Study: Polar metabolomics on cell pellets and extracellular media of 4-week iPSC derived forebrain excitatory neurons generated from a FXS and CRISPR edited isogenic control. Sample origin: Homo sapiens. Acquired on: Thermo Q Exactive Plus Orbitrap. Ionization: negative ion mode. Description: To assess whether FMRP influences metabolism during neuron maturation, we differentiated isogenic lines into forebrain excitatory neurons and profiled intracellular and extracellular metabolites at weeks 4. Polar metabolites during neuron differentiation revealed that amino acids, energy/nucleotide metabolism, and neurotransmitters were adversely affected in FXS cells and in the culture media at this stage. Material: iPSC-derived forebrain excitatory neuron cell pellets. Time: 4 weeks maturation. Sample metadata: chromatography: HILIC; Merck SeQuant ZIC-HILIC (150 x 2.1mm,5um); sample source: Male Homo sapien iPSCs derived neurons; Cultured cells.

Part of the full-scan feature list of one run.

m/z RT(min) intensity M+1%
106.040 0.11 2.3e7 -
91.029 0.32 4.9e6 -
131.035 0.32 4.0e6 7
93.008 0.32 1.4e6 -
108.019 0.32 9.8e5 -
146.035 0.32 9.6e5 -
116.024 0.32 9.1e5 -
106.040 0.35 3.2e7 -
198.078 0.35 1.1e6 -
202.073 0.35 7.4e5 -
106.040 0.47 1.7e7 -
107.036 0.52 1.3e6 -
106.040 0.71 5.2e7 6
107.035 0.71 1.9e7 -
83.024 0.71 1.4e7 3
109.040 0.71 1.1e7 -
91.029 0.71 7.9e6 -
105.045 0.71 4.6e6 -
136.051 0.71 3.6e6 -
123.055 0.71 3.1e6 -
81.044 0.71 2.7e6 -
98.024 0.71 1.7e6 -
97.039 0.71 1.1e6 -
117.020 0.71 1.1e6 -
94.003 0.71 1.1e6 -
165.077 0.71 8.6e5 -
160.062 0.71 8.0e5 -
76.003 0.74 9.6e5 -
76.987 0.74 8.0e5 -
99.019 0.88 2.5e6 -
95.024 0.88 1.7e6 -
225.089 0.88 1.1e6 -
106.040 1.15 3.5e7 -
107.035 1.24 1.4e7 -
83.024 1.24 1.2e7 -
98.023 1.27 1.9e6 -
117.020 1.31 1.1e6 -
228.089 1.34 9.3e5 -
83.024 1.41 1.7e7 4
145.051 1.41 1.4e7 7
131.035 1.41 8.6e6 5
130.040 1.41 6.4e6 7
105.045 1.41 5.5e6 -
136.051 1.41 5.0e6 7
133.051 1.41 4.8e6 8
163.062 1.41 4.2e6 7
186.078 1.41 4.1e6 -
107.043 1.41 3.6e6 7
99.019 1.41 3.6e6 -
90.008 1.41 3.4e6 -
121.040 1.41 2.5e6 -
95.024 1.41 2.5e6 -
172.062 1.41 2.4e6 -
108.019 1.41 2.4e6 -
146.035 1.41 2.3e6 -
187.062 1.41 2.2e6 10
114.019 1.41 2.2e6 -
177.077 1.41 2.2e6 -
138.066 1.41 2.2e6 -
173.046 1.41 2.1e6 8
125.035 1.41 2.0e6 -
161.046 1.41 1.9e6 -
202.073 1.41 1.8e6 -
158.046 1.41 1.7e6 -
210.078 1.41 1.6e6 -
150.030 1.41 1.5e6 -
164.046 1.41 1.5e6 -
117.020 1.41 1.5e6 -
214.073 1.41 1.4e6 -
152.046 1.41 1.4e6 -
225.089 1.41 1.4e6 9
94.003 1.41 1.4e6 -
96.008 1.41 1.3e6 -
174.078 1.41 1.3e6 -
120.019 1.41 1.3e6 -
135.030 1.41 1.3e6 -
188.057 1.41 1.2e6 -
138.030 1.41 1.2e6 -
196.062 1.41 1.2e6 -
133.059 1.41 1.1e6 -
155.035 1.41 1.1e6 -
147.030 1.41 1.1e6 -
132.019 1.41 1.1e6 -
73.016 1.41 1.0e6 -
100.998 1.41 9.8e5 -
179.057 1.41 9.7e5 -
228.089 1.41 9.6e5 12
162.078 1.41 9.5e5 -
160.062 1.41 9.4e5 -
178.061 1.41 9.4e5 -
176.046 1.41 8.9e5 -
237.089 1.41 8.8e5 13
115.014 1.41 8.7e5 -
211.073 1.41 8.4e5 -
143.035 1.41 8.0e5 -
137.046 1.41 8.0e5 -
188.094 1.41 7.7e5 -
193.072 1.41 7.7e5 -
239.105 1.41 7.6e5 16
135.019 1.41 7.5e5 -
199.073 1.41 7.4e5 -
176.057 1.41 7.4e5 -
255.100 1.41 7.2e5 13
229.084 1.41 7.2e5 -
213.089 1.43 1.9e6 12
216.089 1.43 1.4e6 -
159.030 1.43 8.7e5 -
199.062 1.43 7.8e5 -
169.051 1.43 7.7e5 -
106.040 1.58 4.6e7 -
106.040 1.67 2.9e7 -
106.040 1.75 3.9e7 -
105.045 1.75 3.2e6 -
136.051 1.75 2.6e6 -
76.987 1.89 1.4e6 -
100.998 1.89 1.3e6 -
325.185 1.89 1.3e6 23
311.169 1.91 1.6e6 20
265.148 1.91 1.1e6 13
885.552 1.91 7.8e5 57
297.153 1.94 7.9e5 -
255.233 1.96 1.9e7 17
283.265 1.96 1.7e7 21
277.145 1.96 1.3e6 21
792.541 2.01 1.7e6 41
820.573 2.01 1.4e6 52
818.558 2.01 8.4e5 53
227.202 2.01 8.1e5 -
374.245 2.01 3.1e6 22
293.176 2.04 1.9e6 22
107.035 2.06 2.3e7 -
136.051 2.06 4.5e6 -
121.051 2.06 4.4e6 -
82.040 2.06 3.7e6 -
199.170 2.06 2.0e6 14
135.030 2.06 1.3e6 -
155.035 2.06 1.1e6 -
188.057 2.06 1.0e6 -
100.039 2.06 9.3e5 -
143.035 2.06 7.6e5 -
249.150 2.06 7.5e5 17
205.159 2.08 1.2e6 -
211.134 2.10 1.6e6 -
468.130 2.11 1.4e7 21
171.138 2.13 1.4e6 -
237.089 2.13 9.2e5 -
253.145 2.15 9.9e5 16
157.123 2.20 3.8e6 10
165.040 2.20 1.1e6 -
106.040 2.22 5.9e7 -
177.091 2.22 9.5e5 -
136.051 2.24 4.4e6 -
143.107 2.27 2.2e6 8
242.176 2.34 8.8e5 21
199.115 2.36 1.1e6 -
90.008 2.41 3.5e6 -
129.091 2.41 2.2e6 7
120.019 2.41 1.4e6 -
100.998 2.41 1.1e6 -
76.987 2.41 1.1e6 -
118.004 2.41 8.6e5 -
243.100 2.41 7.2e5 -
107.035 2.43 2.6e7 -
83.024 2.43 2.0e7 3
99.019 2.43 4.0e6 -
107.024 2.43 4.0e6 5
93.008 2.43 3.7e6 -
108.019 2.43 2.6e6 -
86.023 2.43 2.5e6 -
111.055 2.43 2.3e6 -
94.003 2.43 2.2e6 -
117.020 2.43 1.7e6 -
97.039 2.43 1.7e6 -
76.003 2.43 1.6e6 -
132.019 2.43 1.3e6 -
96.008 2.43 1.2e6 -
115.014 2.43 1.1e6 -
73.016 2.43 1.1e6 -
110.043 2.43 1.0e6 -
104.024 2.43 1.0e6 -
98.035 2.43 9.0e5 -
127.050 2.43 8.8e5 -
97.003 2.43 7.7e5 -
109.003 2.43 7.6e5 -
239.105 2.43 7.3e5 -
237.124 2.44 8.0e5 -
129.055 2.46 3.4e6 7
115.075 2.46 2.9e6 -
116.906 2.46 1.8e6 -
160.896 2.46 7.5e5 -
106.040 2.48 3.2e7 -
135.044 2.48 1.2e7 9
118.903 2.48 1.6e6 -
283.119 2.48 9.3e5 -
398.088 2.53 3.5e6 15
106.040 2.58 5.7e7 -
117.020 2.77 1.1e6 -
204.089 2.79 1.1e6 -
101.060 2.94 5.1e6 7
106.040 2.96 3.1e7 -
121.028 3.10 4.4e6 -
101.060 3.10 3.9e6 -
115.014 3.13 1.0e6 -
126.935 3.20 9.1e5 -
83.024 3.22 2.1e7 3
145.051 3.22 1.6e7 8
82.029 3.22 5.9e6 -
122.035 3.22 5.7e6 -
136.051 3.22 5.5e6 8
123.055 3.22 4.8e6 7
107.024 3.22 4.8e6 5
124.051 3.22 4.6e6 -
99.019 3.22 3.8e6 -
110.035 3.22 3.8e6 -
81.044 3.22 3.5e6 5
162.066 3.22 3.2e6 8
198.078 3.22 2.9e6 10
95.024 3.22 2.9e6 -
108.019 3.22 2.9e6 -
94.979 3.22 2.8e6 -
86.023 3.22 2.6e6 -
177.077 3.22 2.5e6 -
98.024 3.22 2.5e6 -
173.082 3.22 2.4e6 -
125.035 3.22 2.4e6 -
114.018 3.22 2.4e6 -
202.073 3.22 2.3e6 -
94.003 3.22 1.8e6 -
210.078 3.22 1.7e6 -
185.083 3.22 1.7e6 -
152.046 3.22 1.6e6 -
225.089 3.22 1.6e6 11
76.003 3.22 1.6e6 -
76.987 3.22 1.5e6 -
212.094 3.22 1.5e6 -
96.008 3.22 1.4e6 -
191.057 3.22 1.3e6 -
119.060 3.22 1.3e6 -
228.089 3.22 1.3e6 -
73.016 3.22 1.2e6 -
191.093 3.22 1.1e6 -
203.093 3.22 1.1e6 -
100.998 3.22 1.1e6 -
113.034 3.22 1.1e6 -
160.062 3.22 1.0e6 -
98.035 3.22 9.8e5 -
243.100 3.22 9.0e5 -
104.024 3.22 9.0e5 -
177.041 3.22 8.7e5 -
162.030 3.22 8.2e5 -
241.084 3.22 7.6e5 -
230.105 3.22 7.6e5 18
137.046 3.22 7.3e5 -
106.040 3.25 8.1e7 6
107.035 3.25 3.2e7 5
109.040 3.25 1.7e7 -
132.056 3.25 1.5e7 8
91.029 3.25 1.2e7 5
131.035 3.25 1.0e7 6
118.040 3.25 7.7e6 7
120.056 3.25 7.7e6 7
130.040 3.25 7.6e6 8
134.035 3.25 7.4e6 8
105.045 3.25 6.7e6 8
92.024 3.25 6.6e6 4
148.051 3.25 6.5e6 8
157.051 3.25 6.4e6 8
171.067 3.25 6.4e6 9
121.051 3.25 5.3e6 6
133.051 3.25 5.1e6 7
159.067 3.25 4.9e6 9
150.066 3.25 4.7e6 7
186.078 3.25 4.3e6 10
163.062 3.25 4.3e6 7
147.067 3.25 4.3e6 8
90.008 3.25 4.2e6 -
175.062 3.25 3.6e6 7
93.008 3.25 3.4e6 -
144.056 3.25 3.1e6 11
172.062 3.25 3.1e6 -
189.078 3.25 2.7e6 8
146.071 3.25 2.7e6 8
121.040 3.25 2.6e6 -
187.062 3.25 2.5e6 8
173.046 3.25 2.5e6 10
149.046 3.25 2.4e6 -
146.035 3.25 2.4e6 -
116.024 3.25 2.3e6 -
138.066 3.25 2.3e6 -
160.051 3.25 2.1e6 -
119.024 3.25 2.1e6 -
137.035 3.25 2.1e6 -
108.055 3.25 2.0e6 -
213.089 3.25 2.0e6 -
161.046 3.25 1.9e6 -
111.019 3.25 1.9e6 -
117.020 3.25 1.9e6 -
158.046 3.25 1.9e6 -
96.055 3.25 1.7e6 -
164.046 3.25 1.7e6 -
161.082 3.25 1.6e6 -
216.089 3.25 1.6e6 12
190.073 3.25 1.6e6 -
135.055 3.25 1.6e6 -
150.030 3.25 1.5e6 -
184.062 3.25 1.5e6 -
120.019 3.25 1.5e6 -
201.078 3.25 1.5e6 -
200.094 3.25 1.5e6 -
123.019 3.25 1.5e6 -
214.073 3.25 1.5e6 -
89.013 3.25 1.4e6 -
134.071 3.25 1.4e6 -
135.030 3.25 1.4e6 -
159.030 3.25 1.4e6 -
138.030 3.25 1.3e6 -
188.057 3.25 1.3e6 -
156.056 3.25 1.3e6 -
174.078 3.25 1.3e6 -
155.035 3.25 1.3e6 -
139.050 3.25 1.2e6 -
174.067 3.25 1.2e6 -
165.077 3.25 1.2e6 -
147.030 3.25 1.2e6 -
135.067 3.25 1.2e6 -
166.061 3.25 1.2e6 -
196.062 3.25 1.1e6 -
162.078 3.25 1.1e6 -
164.082 3.25 1.0e6 -
151.050 3.25 1.0e6 -
158.071 3.25 1.0e6 -
178.061 3.25 1.0e6 -
200.057 3.25 9.7e5 -
169.051 3.25 9.6e5 -
158.035 3.25 9.4e5 -
143.035 3.25 9.3e5 -
142.040 3.25 8.9e5 -
151.062 3.25 8.8e5 -
135.019 3.25 8.6e5 -
176.046 3.25 8.6e5 -
205.073 3.25 8.5e5 -
140.046 3.25 8.1e5 -
211.073 3.25 7.9e5 -
110.024 3.25 7.8e5 -
185.046 3.25 7.8e5 -
182.046 3.25 7.7e5 -
193.072 3.25 7.7e5 -
176.082 3.25 7.6e5 -
188.093 3.25 7.6e5 -
97.003 3.25 7.5e5 -
179.057 3.25 7.5e5 -
226.073 3.25 7.4e5 -
176.057 3.25 7.3e5 -
228.089 3.32 8.5e5 -
183.066 3.34 1.8e6 -
94.003 3.37 1.7e6 -
122.035 3.39 4.4e6 -
117.020 3.39 1.1e6 -
129.055 3.39 7.5e5 -
76.987 3.41 1.3e6 -
121.028 3.51 7.3e5 -
106.040 3.56 6.0e7 -
105.045 3.56 4.8e6 -
136.051 3.56 4.3e6 -
90.008 3.56 2.6e6 -
76.003 3.56 1.3e6 -
117.020 3.56 1.3e6 -
152.046 3.56 1.3e6 -
74.023 3.56 1.3e6 -
100.998 3.56 8.4e5 -
87.044 3.60 1.1e6 -
225.089 3.63 1.3e6 -
106.040 3.94 4.6e7 -
106.040 4.08 3.7e7 -
83.024 4.08 1.0e7 -
99.019 4.08 2.3e6 -
98.024 4.08 1.5e6 -
108.019 4.08 1.2e6 -
218.103 4.37 1.4e7 -
219.106 4.42 1.4e6 10
73.028 4.42 7.9e5 -
83.024 4.54 8.8e6 -
136.051 4.54 2.7e6 -
99.019 4.54 1.8e6 -
108.019 4.54 1.3e6 -
94.003 4.54 9.2e5 -
76.003 4.54 7.8e5 -
117.020 4.54 7.6e5 -
166.053 4.56 1.0e6 -
94.979 4.73 3.7e6 -
216.088 4.73 1.5e6 10
94.989 4.73 1.5e6 -
351.133 4.78 1.2e6 20
338.037 4.78 1.1e6 10
220.101 4.78 8.3e5 -
164.071 4.80 4.5e7 10
147.044 4.80 1.7e6 -
106.040 4.85 1.7e7 -
328.046 4.90 8.5e5 10
135.030 4.95 1.1e6 -
